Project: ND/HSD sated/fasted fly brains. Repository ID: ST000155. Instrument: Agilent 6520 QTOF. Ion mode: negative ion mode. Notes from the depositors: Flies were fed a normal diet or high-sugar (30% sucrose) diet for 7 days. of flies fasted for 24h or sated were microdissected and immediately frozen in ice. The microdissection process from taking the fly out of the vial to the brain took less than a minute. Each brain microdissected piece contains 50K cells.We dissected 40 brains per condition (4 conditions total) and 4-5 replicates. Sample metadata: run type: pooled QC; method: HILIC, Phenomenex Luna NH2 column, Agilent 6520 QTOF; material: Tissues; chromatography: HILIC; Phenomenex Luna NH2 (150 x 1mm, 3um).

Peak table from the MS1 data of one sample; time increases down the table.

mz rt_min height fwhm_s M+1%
856.972 8.61 8.8e2 31 -
279.065 8.61 7.5e2 23 -
836.984 8.61 7.3e2 10 -
497.110 8.63 9.9e2 38 -
913.505 8.65 2.5e3 11 56
340.143 8.65 1.3e3 37 -
995.515 8.65 8.9e2 14 -
954.939 8.65 7.7e2 12 -
539.018 8.65 7.3e2 6 -
185.154 8.66 1.1e3 17 -
757.046 8.66 7.2e2 12 -
840.968 8.68 8.3e2 7 -
593.060 8.68 7.9e2 14 -
889.505 8.71 1.5e3 10 60
251.101 8.71 1.1e3 16 -
496.041 8.71 8.4e2 36 -
911.487 8.71 7.3e2 11 60
539.030 8.73 7.4e2 6 -
621.023 8.75 1.1e3 17 -
997.002 8.75 7.4e2 15 -
706.993 8.75 7.2e2 23 -
799.031 8.75 7.0e2 30 -
342.116 8.76 1.4e3 16 -
903.010 8.76 7.7e2 11 -
264.044 8.76 7.2e2 22 -
806.488 8.78 2.4e3 11 -
292.010 8.80 1.1e3 50 -
444.973 8.80 1.0e3 11 -
887.491 8.80 9.6e2 9 55
362.975 8.80 8.4e2 38 -
484.998 8.80 7.0e2 18 -
280.972 8.80 7.0e2 35 -
758.971 8.81 1.0e3 49 -
551.239 8.83 8.6e2 37 -
1036.958 8.83 7.0e2 33 56
957.966 8.86 2.2e3 8 -
1030.014 8.88 1.3e3 333 -
225.078 8.88 8.5e2 24 -
933.001 8.88 7.0e2 9 -
182.043 8.90 2.2e3 31 -
590.995 8.90 1.4e3 36 -
779.471 8.90 1.1e3 9 38
263.011 8.90 1.0e3 49 -
1000.925 8.91 2.2e3 247 -
676.968 8.91 1.0e3 31 -
807.994 8.91 7.1e2 19 -
340.141 8.91 7.0e2 5 -
851.001 8.93 1.2e3 46 -
703.026 8.93 8.2e2 29 -
209.064 8.93 8.1e2 9 -
509.008 8.95 1.6e3 31 -
852.064 8.96 8.4e2 20 -
413.000 8.96 8.4e2 45 -
717.037 8.98 1.1e3 7 -
402.995 8.98 1.1e3 11 -
456.172 8.98 8.7e2 23 -
594.964 8.98 8.1e2 37 -
408.977 8.98 7.6e2 31 -
872.946 8.98 7.2e2 26 -
940.927 8.98 7.1e2 11 -
1019.001 8.98 7.0e2 6 -
567.003 9.00 8.3e2 42 -
588.002 9.00 7.2e2 5 -
386.819 9.00 7.0e2 17 -
176.983 9.01 1.9e3 53 -
330.999 9.03 9.7e2 32 -
444.981 9.03 7.1e2 13 -
505.111 9.05 1.7e3 51 -
257.055 9.05 1.4e3 10 -
220.064 9.05 8.4e2 43 -
176.044 9.06 2.5e3 243 -
814.558 9.06 2.2e3 16 47
754.976 9.06 9.2e2 41 -
402.999 9.06 9.0e2 11 -
448.129 9.06 8.0e2 5 -
799.043 9.06 6.9e2 14 -
448.057 9.08 2.7e3 30 -
587.113 9.08 1.3e3 54 -
836.538 9.08 1.2e3 16 -
560.977 9.08 8.3e2 29 -
208.071 9.10 2.1e3 142 -
253.140 9.10 1.4e3 13 -
635.032 9.10 1.0e3 10 -
434.045 9.10 8.0e2 19 -
776.065 9.10 7.6e2 25 -
227.200 9.11 1.5e3 17 -
346.048 9.11 1.0e3 18 -
717.027 9.11 8.5e2 13 -
816.568 9.11 8.5e2 20 -
352.038 9.11 8.1e2 16 -
181.007 9.11 7.4e2 38 -
403.132 9.11 7.3e2 13 -
241.218 9.11 7.0e2 11 -
812.541 9.13 1.6e3 17 44
335.148 9.13 7.7e2 14 -
396.970 9.13 7.6e2 28 -
423.111 9.15 2.7e3 70 -
344.072 9.15 2.2e3 33 -
426.075 9.15 1.5e3 31 -
299.005 9.15 9.2e2 27 -
485.002 9.15 8.7e2 58 -
526.974 9.15 8.5e2 9 -
539.027 9.15 7.4e2 23 -
507.273 9.15 6.9e2 6 -
530.059 9.16 2.1e3 33 35
612.062 9.16 1.5e3 33 -
135.971 9.16 9.7e2 10 -
516.043 9.16 8.8e2 25 -
494.998 9.16 7.1e2 32 -
284.051 9.18 2.4e3 33 -
366.053 9.20 2.7e3 35 -
694.059 9.20 1.2e3 17 -
434.039 9.20 9.1e2 27 -
672.987 9.20 8.9e2 6 -
292.010 9.21 1.2e3 26 -
192.067 9.21 9.9e2 23 -
291.098 9.23 9.5e2 5 -
456.170 9.23 9.1e2 27 -
505.999 9.23 8.8e2 37 -
972.517 9.25 2.4e3 17 46
257.050 9.25 1.9e3 53 -
153.055 9.25 1.8e3 12 -
227.197 9.25 1.3e3 13 -
807.989 9.25 9.0e2 51 -
263.074 9.25 8.5e2 20 -
403.002 9.25 8.1e2 8 -
1054.521 9.25 7.7e2 21 -
598.047 9.25 7.4e2 17 -
343.115 9.25 7.1e2 21 -
413.000 9.25 7.0e2 8 -
181.068 9.26 1.7e3 28 -
391.138 9.26 1.2e3 13 -
1052.504 9.26 1.0e3 21 67
484.137 9.26 1.0e3 16 -
295.114 9.26 7.0e2 7 -
309.132 9.28 2.8e3 14 -
202.049 9.28 2.3e3 35 -
971.503 9.28 1.1e3 21 -
473.136 9.28 8.9e2 11 -
286.103 9.30 9.4e2 119 -
560.978 9.31 8.5e2 50 -
970.500 9.33 2.2e3 21 -
874.482 9.33 8.4e2 18 -
280.975 9.33 8.2e2 5 -
248.052 9.33 7.6e2 23 -
342.112 9.35 2.1e3 49 -
179.055 9.35 2.0e3 48 -
225.077 9.35 1.0e3 7 -
402.998 9.36 7.6e2 10 -
688.058 9.38 8.5e2 15 -
481.258 9.38 7.3e2 8 -
239.075 9.40 1.2e3 27 -
291.095 9.41 9.3e2 10 -
115.071 9.41 8.4e2 14 -
968.485 9.43 2.7e3 19 58
422.992 9.43 1.5e3 39 -
1050.488 9.43 1.1e3 19 66
1048.472 9.45 1.5e3 19 -
870.453 9.45 9.6e2 20 54
872.465 9.45 7.7e2 22 64
705.986 9.46 2.2e3 6 -
177.041 9.46 1.3e3 113 -
192.069 9.46 1.3e3 65 -
181.071 9.46 8.7e2 7 -
314.024 9.50 8.6e2 11 -
182.045 9.50 8.6e2 13 -
89.025 9.50 7.4e2 6 -
964.455 9.51 1.6e3 15 60
942.466 9.51 8.6e2 10 -
1049.472 9.51 8.3e2 21 -
485.005 9.51 8.2e2 13 -
1046.457 9.51 8.0e2 17 64
967.475 9.53 1.7e3 16 -
509.007 9.53 1.5e3 10 -
128.004 9.53 1.1e3 36 -
864.496 9.53 1.1e3 18 -
942.478 9.53 7.1e2 16 86
271.085 9.55 2.3e3 87 -
208.072 9.55 1.6e3 31 -
778.708 9.55 8.6e2 9 -
174.060 9.55 7.3e2 6 -
293.176 9.55 7.3e2 14 -
194.988 9.56 1.3e3 61 -
403.134 9.56 1.3e3 21 -
944.482 9.56 9.0e2 19 47
375.013 9.56 8.9e2 14 -
862.482 9.58 1.6e3 18 46
209.064 9.58 1.0e3 35 -
182.042 9.58 7.5e2 17 -
860.466 9.60 1.6e3 18 46
291.101 9.60 1.1e3 11 -
776.449 9.61 1.5e3 14 58
851.005 9.61 7.8e2 25 -
734.495 9.61 7.4e2 16 -
238.029 9.61 7.4e2 7 -
297.148 9.63 1.5e3 10 -
732.481 9.65 1.4e3 14 64
688.050 9.65 6.9e2 7 -
257.058 9.66 1.6e3 37 -
590.988 9.66 1.2e3 30 -
812.055 9.66 7.0e2 8 -
654.981 9.68 7.5e2 9 -
220.063 9.68 7.4e2 55 -
509.000 9.70 1.6e3 47 -
730.050 9.70 1.5e3 29 -
484.131 9.70 1.1e3 30 -
276.991 9.71 2.4e3 60 -
553.028 9.71 9.3e2 30 -
383.210 9.71 7.4e2 9 -
389.115 9.73 1.8e3 17 -
744.063 9.73 1.4e3 33 -
784.025 9.73 7.9e2 18 -
567.138 9.75 1.7e3 13 -
340.989 9.75 1.5e3 39 -
456.019 9.76 1.8e3 26 -
471.116 9.76 1.5e3 12 -
553.111 9.76 1.3e3 9 -
649.136 9.76 1.1e3 11 -
606.001 9.76 9.3e2 13 -
609.086 9.76 8.5e2 9 -
663.061 9.76 7.6e2 31 -
314.028 9.76 7.4e2 16 -
181.006 9.76 7.2e2 21 -
88.041 9.78 2.9e3 34 -
553.117 9.78 1.2e3 10 -
292.014 9.78 9.4e2 43 -
268.153 9.78 8.5e2 14 -
499.240 9.78 8.4e2 11 -
567.027 9.78 8.4e2 32 -
412.998 9.78 7.8e2 27 -
648.046 9.80 1.9e3 29 -
291.097 9.80 1.2e3 7 -
590.994 9.80 1.1e3 20 -
672.988 9.80 1.1e3 28 -
581.058 9.80 1.0e3 27 -
431.062 9.80 6.9e2 20 -
662.061 9.81 2.4e3 30 -
314.128 9.81 1.2e3 24 -
181.107 9.81 7.0e2 25 -
545.017 9.81 7.0e2 13 -
201.027 9.81 6.9e2 12 -
307.111 9.83 1.0e3 10 -
513.069 9.83 9.6e2 6 -
983.999 9.83 7.8e2 40 -
432.163 9.83 7.2e2 10 -
199.070 9.85 2.7e3 23 -
566.043 9.85 2.6e3 35 -
374.016 9.85 1.9e3 33 28
211.064 9.85 1.2e3 67 -
691.091 9.85 8.7e2 11 -
485.025 9.85 8.4e2 26 -
513.063 9.85 7.9e2 14 -
220.067 9.85 7.4e2 8 -
524.022 9.85 7.2e2 19 -
553.038 9.86 8.7e2 11 -
349.061 9.86 7.3e2 16 -
320.034 9.88 2.7e3 32 -
527.082 9.88 1.0e3 20 -
403.024 9.88 9.2e2 12 -
360.060 9.88 8.3e2 7 -
609.080 9.88 8.1e2 9 -
115.074 9.90 7.7e2 38 -
445.077 9.91 1.4e3 25 -
363.077 9.91 1.1e3 26 -
505.992 9.91 9.1e2 35 -
334.138 9.93 1.2e3 12 -
356.004 9.93 7.1e2 11 -
171.047 9.95 1.4e3 30 -
426.999 9.95 1.3e3 9 -
300.113 9.95 1.2e3 29 -
481.046 9.95 8.8e2 13 -
263.008 9.95 8.4e2 9 -
616.025 9.98 1.8e3 19 -
684.013 9.98 7.9e2 23 -
281.071 9.98 7.0e2 24 -
235.179 10.00 1.4e3 24 -
698.026 10.00 1.0e3 17 57
780.029 10.00 9.9e2 31 46
335.054 10.00 8.2e2 34 -
356.000 10.01 1.3e3 25 -
399.043 10.01 1.1e3 15 -
602.009 10.01 1.1e3 24 -
314.127 10.01 1.0e3 19 -
534.021 10.03 2.6e3 24 29
235.037 10.03 2.4e3 21 -
300.114 10.03 1.0e3 13 -
271.004 10.05 1.6e3 18 -
520.005 10.05 1.4e3 25 -
317.037 10.05 8.5e2 5 -
238.033 10.05 7.3e2 10 -
271.083 10.06 2.4e3 12 -
438.004 10.06 1.7e3 27 -
492.995 10.06 7.5e2 9 -
191.994 10.08 2.5e3 22 -
423.989 10.08 9.1e2 28 -
117.001 10.08 7.2e2 53 -
427.008 10.10 1.5e3 17 -
470.113 10.10 7.8e2 7 -
388.817 10.10 7.1e2 46 -
202.053 10.11 8.8e2 13 -
590.984 10.11 7.3e2 12 -
403.014 10.13 7.7e2 9 -
181.007 10.16 8.7e2 24 -
412.996 10.16 8.0e2 30 -
330.996 10.16 7.0e2 19 -
470.113 10.21 7.9e2 10 -
463.011 10.23 8.8e2 142 -
456.016 10.26 1.0e3 25 -
423.111 10.28 1.5e3 19 -
403.007 10.28 8.8e2 17 -
590.990 10.28 7.6e2 14 -
431.159 10.30 1.1e3 38 -
403.000 10.31 8.2e2 20 -
587.115 10.33 6.9e2 48 -
423.112 10.35 1.5e3 16 -
551.112 10.35 1.4e3 15 -
492.989 10.35 8.6e2 27 -
505.108 10.35 7.2e2 8 -
566.132 10.35 7.1e2 6 43
161.043 10.36 7.1e2 8 -
463.013 10.38 8.2e2 20 -
256.238 10.40 6.9e2 18 -
211.065 10.41 9.1e2 29 -
404.108 10.43 1.5e3 23 -
314.026 10.45 2.1e3 51 -
345.009 10.45 1.9e3 8 -
470.117 10.45 8.8e2 8 40
199.169 10.45 8.2e2 115 -
647.138 10.45 7.8e2 27 -
112.986 10.46 2.3e3 116 -
340.987 10.46 9.4e2 11 -
509.001 10.46 8.8e2 12 -
431.156 10.46 8.3e2 12 -
455.098 10.48 2.7e3 21 -
225.108 10.50 1.8e3 12 -
538.014 10.50 7.4e2 16 -
276.990 10.51 1.3e3 17 -
340.989 10.51 1.2e3 28 -
299.006 10.55 1.5e3 42 -
522.996 10.56 1.2e3 15 -
463.008 10.56 1.0e3 6 -
427.003 10.56 9.6e2 6 -
202.050 10.56 7.6e2 26 -
120.036 10.60 7.1e2 8 -
416.050 10.61 8.5e2 9 -
402.996 10.65 7.7e2 18 -
235.181 10.68 1.7e3 37 -
956.971 10.68 9.3e2 9 -
463.010 10.68 9.3e2 30 -
373.090 10.70 8.8e2 4 -
202.053 10.73 7.9e2 12 -
224.021 10.75 8.0e2 31 -
427.006 10.76 7.9e2 9 -
176.982 10.80 1.5e3 72 -
358.986 10.80 9.9e2 10 -
202.987 10.80 8.0e2 42 -
200.053 10.85 2.4e3 27 -
957.968 10.85 1.7e3 85 22
334.140 10.85 8.1e2 29 -
314.524 10.85 7.8e2 11 -
968.005 10.85 7.5e2 37 -
381.007 10.86 1.1e3 53 -
203.026 10.90 8.3e2 10 -
597.303 10.93 1.3e3 17 -
186.037 10.96 2.3e3 24 -
285.103 10.96 8.8e2 6 -
271.085 10.98 2.3e3 79 -
235.180 10.98 1.7e3 43 -
890.969 11.03 7.2e2 21 100
596.297 11.05 1.0e3 7 -
487.177 11.05 7.6e2 16 -
388.025 11.06 8.1e2 8 -
876.955 11.06 7.7e2 15 104
677.295 11.06 7.6e2 8 -
309.067 11.08 2.9e3 24 -
595.287 11.08 2.9e3 14 37
230.041 11.08 1.5e3 9 -
228.065 11.08 1.1e3 7 -
203.023 11.08 1.1e3 23 -
257.068 11.10 2.9e3 65 -
74.024 11.10 1.2e3 20 -
259.092 11.10 7.2e2 17 -
249.045 11.11 9.4e2 14 -
377.055 11.11 8.6e2 19 -
473.073 11.11 8.2e2 24 -
291.101 11.11 7.3e2 13 -
209.002 11.11 7.1e2 9 -
391.069 11.13 1.7e3 21 -
957.975 11.13 1.7e3 10 24
167.042 11.13 1.3e3 22 -
956.974 11.13 1.2e3 47 -
330.121 11.13 1.1e3 28 -
211.062 11.13 8.1e2 41 -
156.027 11.15 1.8e3 31 -
242.075 11.16 1.9e3 9 -
357.130 11.18 1.4e3 14 -
593.274 11.18 1.3e3 14 30
281.035 11.18 7.2e2 20 -
357.135 11.20 1.2e3 21 -
146.064 11.21 2.5e3 24 -
